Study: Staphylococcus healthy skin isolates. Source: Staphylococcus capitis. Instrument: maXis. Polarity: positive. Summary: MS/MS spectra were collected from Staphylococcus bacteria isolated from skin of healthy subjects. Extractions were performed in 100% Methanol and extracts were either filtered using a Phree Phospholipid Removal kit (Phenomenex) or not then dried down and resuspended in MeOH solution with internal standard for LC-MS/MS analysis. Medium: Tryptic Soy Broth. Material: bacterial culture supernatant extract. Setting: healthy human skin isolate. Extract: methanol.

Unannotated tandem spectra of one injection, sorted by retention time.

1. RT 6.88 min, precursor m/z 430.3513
strong (>30%): 146.0827 164.0902 165.0990 198.1190 211.8562 235.1212 235.1435 285.2810 311.2659 311.3062 315.1889 338.3052 340.1956 341.3011 341.3392 369.2494 369.3092 374.0301 375.1715 384.3575 388.9636 395.3719 413.3399 428.2978
medium (5-30%): 164.9263 342.3070 412.3300

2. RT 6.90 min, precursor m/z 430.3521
strong (>30%): 369.2973 430.3474
medium (5-30%): 90.0427 133.0850 163.1450 173.1295 191.0799 195.1378 210.8586 233.1053 235.9463 258.9829 263.0365 267.2630 338.2956 339.2051 339.3189 341.2664 341.3213 369.2497 370.2916 373.1815 391.9951 409.2065 409.2762 412.3369 413.3402 427.2978

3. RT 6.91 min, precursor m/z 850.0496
strong (>30%): 807.9998 808.9989
medium (5-30%): 173.9908 207.2044 225.1402 226.1643 232.9150 293.9300 299.9149 300.0874 340.1464 426.9452 431.9463 471.9764 486.2881 487.2988 531.2500 551.5093 552.4965 563.9492 583.9797 675.9855 719.3571 765.9560 788.9296 807.7280 807.8110 807.9003

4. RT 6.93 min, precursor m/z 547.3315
strong (>30%): 263.0442 319.1124 375.1716 487.2960 488.3075
medium (5-30%): 145.0949 235.0389 261.9236 264.0445 285.2342 319.0598 320.1231 336.8964 337.0983 351.2480 352.0201 353.2672 375.1128 376.1759 431.2393 432.2310 433.2360 487.1765 488.2285 488.2655 507.9407 509.2253 509.2857

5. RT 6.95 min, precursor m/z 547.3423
strong (>30%): 264.0548 319.1079 375.1621 487.2917 488.3091 509.2848
medium (5-30%): 164.0657 187.0693 219.0266 238.9604 247.0721 263.0525 321.9066 337.2358 339.1966 376.1610 385.3854 416.1598 431.2503 432.2220 448.4017 449.2401 487.2290 487.5467 509.3156 528.4124

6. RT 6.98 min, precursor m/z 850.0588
strong (>30%): 808.0105 850.0493
medium (5-30%): 222.0687 236.9621 247.9356 250.7967 263.9655 297.9319 299.9337 302.1100 320.9164 324.9323 325.8882 329.9678 339.9355 359.9171 370.9805 411.9534 431.8919 431.9577 457.7569 543.9672 552.5141 554.0143 563.9597 675.9778 807.8922 808.9961

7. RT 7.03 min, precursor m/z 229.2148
strong (>30%): 229.2159
medium (5-30%): 86.0983 89.0583 103.0669 130.8688 151.1377 175.1377 177.1416 181.0895 182.1606 211.1154
weak (<5%): 169.0896 210.9922

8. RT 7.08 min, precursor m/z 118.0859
strong (>30%): 118.0853
medium (5-30%): 99.0565

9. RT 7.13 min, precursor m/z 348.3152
strong (>30%): 239.2392 313.2734 331.2816
medium (5-30%): 75.0412 96.0905 101.0583 109.0953 165.1640 209.0555 223.0445 240.2143 240.2414 309.1995 313.2018 315.8872 316.2475 329.2502 331.2099 331.2474 332.2903

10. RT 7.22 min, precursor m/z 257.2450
strong (>30%): 257.2423
medium (5-30%): 131.0474 139.1149 157.9821 158.9818 159.9836 168.9606 181.1608 190.0022 191.9899 197.1277 207.9814 211.0046 237.2159 239.2378 240.2337

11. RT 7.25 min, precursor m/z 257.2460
strong (>30%): 190.0085 257.2432
medium (5-30%): 95.0802 118.9700 166.9881 175.9674 191.9902 197.1378 198.1152 210.0121 212.0170 239.2476
weak (<5%): 189.1825

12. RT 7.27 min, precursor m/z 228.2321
strong (>30%): 87.0537 87.1004 181.0982 199.1794

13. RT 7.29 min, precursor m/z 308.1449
strong (>30%): 308.1472
medium (5-30%): 177.0505 221.1186 227.0799 229.0808 230.0727 231.0956 266.2813 306.2121

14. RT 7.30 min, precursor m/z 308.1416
strong (>30%): 308.1370
medium (5-30%): 111.0982 163.1477 190.0827 195.0051 230.0742 230.0986 279.2285 285.0152 306.2799

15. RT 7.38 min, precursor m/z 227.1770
strong (>30%): 227.1754
medium (5-30%): 107.9532 119.9725 181.0957 182.1533 202.9978
weak (<5%): 175.0527

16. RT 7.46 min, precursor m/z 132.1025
strong (>30%): 132.1020
medium (5-30%): 86.0929

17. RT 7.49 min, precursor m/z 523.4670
strong (>30%): 523.4678
medium (5-30%): 89.9821 207.2054 299.8919 478.4672 521.4637

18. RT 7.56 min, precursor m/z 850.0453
strong (>30%): 675.9883 807.9565 808.0016 850.0463
medium (5-30%): 173.9934 208.2149 236.9496 266.0871 268.9344 299.9295 310.9677 323.1061 330.9281 340.1912 431.9364 437.0950 451.9192 451.9538 470.9652 472.9300 505.9286 543.9239 551.4988 552.4482 552.5340 563.9700 807.7490 807.8485

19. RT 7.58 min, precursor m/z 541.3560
strong (>30%): 369.3377
medium (5-30%): 138.8912 155.0094 211.1518 215.1419 229.0483 247.0572 249.8814 313.2636 369.2621 369.2957 370.3035 370.3399 449.2987 505.2863 505.3273 506.3188 524.3375
weak (<5%): 98.9847 227.0557 328.7124 367.1331 370.0601 371.3270 413.1071 507.4602 523.3271 539.4608

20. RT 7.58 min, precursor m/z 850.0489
strong (>30%): 808.0062 850.0498
medium (5-30%): 175.9831 187.9520 228.8927 247.0052 250.9223 313.1414 314.9828 319.9109 355.9447 361.9265 389.8658 409.0692 471.9716 479.9932 534.6165 543.9584 551.4518 551.4795 563.9732 655.9309 675.9843 694.0286 808.9862 809.0330 810.0047 848.4800

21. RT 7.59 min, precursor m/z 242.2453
strong (>30%): 242.2474
medium (5-30%): 241.0010 241.1701 242.2212

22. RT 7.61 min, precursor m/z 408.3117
strong (>30%): 236.1625 250.1734 266.1712
medium (5-30%): 81.0198 94.0330 113.0052 122.0625 150.0571 168.0640 173.0725 178.1079 180.1034 181.1119 206.1511 220.1671 221.1761 222.1829 236.1108 250.0927 250.1386 251.1811 254.1828 267.1726 323.0788 362.2983 363.1250 363.3017 406.2924

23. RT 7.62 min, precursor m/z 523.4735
strong (>30%): 523.4757
medium (5-30%): 97.1013 109.1016 146.0849 164.9324 208.2144 225.2254 264.9340 287.9873 346.9710 362.2870 369.3175 439.1923

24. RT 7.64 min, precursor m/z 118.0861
strong (>30%): 118.0862
weak (<5%): 118.3919

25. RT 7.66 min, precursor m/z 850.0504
strong (>30%): 807.9958 850.0472
medium (5-30%): 173.9702 182.9668 227.9235 236.9561 246.9286 248.9243 250.9112 273.1638 283.1231 297.9273 325.2206 331.2133 359.9507 431.9429 432.9238 471.9540 516.0081 543.9597 559.3882 675.9860 695.8903 807.9200 808.9918 809.0632 810.0013 811.0080

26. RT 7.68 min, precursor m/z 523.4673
strong (>30%): 523.4731
medium (5-30%): 150.0614 207.2066 225.2263 270.2643 282.0359 299.0556 316.9859 351.2649 353.2774 369.3044 423.1817 489.4670 521.3876
weak (<5%): 521.6906

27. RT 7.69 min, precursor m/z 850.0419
strong (>30%): 808.0012 850.0422
medium (5-30%): 175.9860 229.9247 229.9697 297.9174 299.9243 328.9622 424.2768 431.9470 451.9496 479.9956 543.9553 551.5162 563.9602 564.9747 566.8420 584.3118 675.8700 675.9375 675.9762 676.0032 676.9853 694.0128 695.9791 807.9037 808.9939 810.9333

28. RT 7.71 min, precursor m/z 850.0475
strong (>30%): 807.9994
medium (5-30%): 221.9485 256.9677 297.9202 320.9515 324.9277 339.8799 339.9227 348.9572 429.9205 431.9469 442.9681 451.9436 471.9363 480.4659 521.9673 541.0155 543.9590 583.9817 635.9427 655.9921 675.9727 733.0751 739.2125 789.9334 808.0670 808.9686 850.0416

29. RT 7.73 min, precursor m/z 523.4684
strong (>30%): 523.4690
medium (5-30%): 95.0875 109.1051 111.1143 113.0597 162.8977 165.9234 184.8865 217.9638 225.1971 293.2397 359.3147 381.2928 408.2139 473.4378 483.9890 492.2423 520.4250 521.2299
weak (<5%): 125.1473 473.1505

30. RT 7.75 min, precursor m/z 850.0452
strong (>30%): 807.9790
medium (5-30%): 175.9887 176.9851 208.9635 244.9256 245.9276 248.9260 301.1104 353.2408 370.9847 409.9200 431.9381 440.9843 441.9926 453.9185 469.8927 470.9285 495.3189 544.8675 563.9288 583.9675 675.9846 676.9785 807.8506 807.8967 808.9675 809.0118 810.0220
